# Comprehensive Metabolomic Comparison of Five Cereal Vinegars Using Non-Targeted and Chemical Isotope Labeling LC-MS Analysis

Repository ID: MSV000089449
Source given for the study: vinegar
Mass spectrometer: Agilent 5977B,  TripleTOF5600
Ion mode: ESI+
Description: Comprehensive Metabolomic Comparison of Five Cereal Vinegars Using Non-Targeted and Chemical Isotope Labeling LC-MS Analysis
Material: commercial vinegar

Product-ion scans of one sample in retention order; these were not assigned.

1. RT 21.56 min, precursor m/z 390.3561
data = [(372.276,24),(357.071,100),(336.328,23),(336.306,6),(283.040,5),(268.987,23),(267.988,15),(177.163,8),(73.052,27)]

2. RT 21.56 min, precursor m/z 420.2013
data = [(420.201,29),(385.212,37),(330.113,9),(307.260,16),(277.217,16),(219.104,100),(219.097,52),(187.071,74),(173.117,18),(159.078,44),(149.026,17),(149.017,17),(137.060,5),(131.087,8),(129.019,11),(124.038,55)]

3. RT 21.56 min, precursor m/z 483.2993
data = [(351.195,59),(323.201,100),(297.115,6),(213.118,41),(70.074,9),(70.063,6)]

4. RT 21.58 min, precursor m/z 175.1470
data = [(145.073,14),(133.925,53),(92.900,100),(74.927,21)]

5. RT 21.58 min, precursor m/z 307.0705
data = [(279.068,7),(261.059,88),(247.015,24),(205.076,100),(178.058,5),(152.052,19),(151.054,5),(123.113,13),(98.971,16),(84.959,14),(82.991,18),(67.057,10)]

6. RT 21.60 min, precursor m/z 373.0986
data = [(357.076,55),(357.050,13),(283.049,43),(281.034,12),(268.995,100),(267.013,26),(266.997,38),(252.972,41),(250.986,36),(248.991,13),(224.930,20),(200.117,8),(180.958,12),(178.967,7),(75.045,8),(73.049,28)]

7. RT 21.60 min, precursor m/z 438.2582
data = [(438.259,5),(323.203,12),(323.182,8),(213.122,100),(198.152,18),(70.066,71)]

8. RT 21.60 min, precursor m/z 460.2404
data = [(460.239,100),(363.189,33),(363.163,2),(266.139,7),(256.178,10),(235.117,2),(235.102,11),(138.050,9),(91.055,2)]

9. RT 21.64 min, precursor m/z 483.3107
data = [(375.167,11),(323.203,59),(323.177,20),(213.121,72),(70.069,100)]

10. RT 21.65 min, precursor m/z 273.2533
data = [(175.153,27),(175.144,67),(147.115,61),(125.092,34),(95.092,39),(93.074,39),(91.051,29),(85.062,19),(81.073,100),(67.059,25),(55.057,15)]

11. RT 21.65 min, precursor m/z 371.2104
data = [(371.209,82),(355.068,39),(353.200,12),(335.187,40),(317.177,5),(281.052,16),(268.979,7),(267.000,100),(265.017,11),(250.967,44),(248.989,14),(237.078,7),(222.932,9),(207.030,5),(206.992,4),(192.978,5),(178.965,6),(147.063,5),(133.010,5),(129.051,5),(73.048,29)]

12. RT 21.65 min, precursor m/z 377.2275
data = [(377.225,43),(357.209,59),(341.201,74),(339.232,33),(339.223,16),(339.211,82),(323.200,100),(321.194,80),(303.188,93),(303.176,16),(257.102,7),(251.097,14),(243.097,14),(233.106,85),(233.088,14),(225.110,13),(215.089,20),(164.986,23),(69.070,18)]
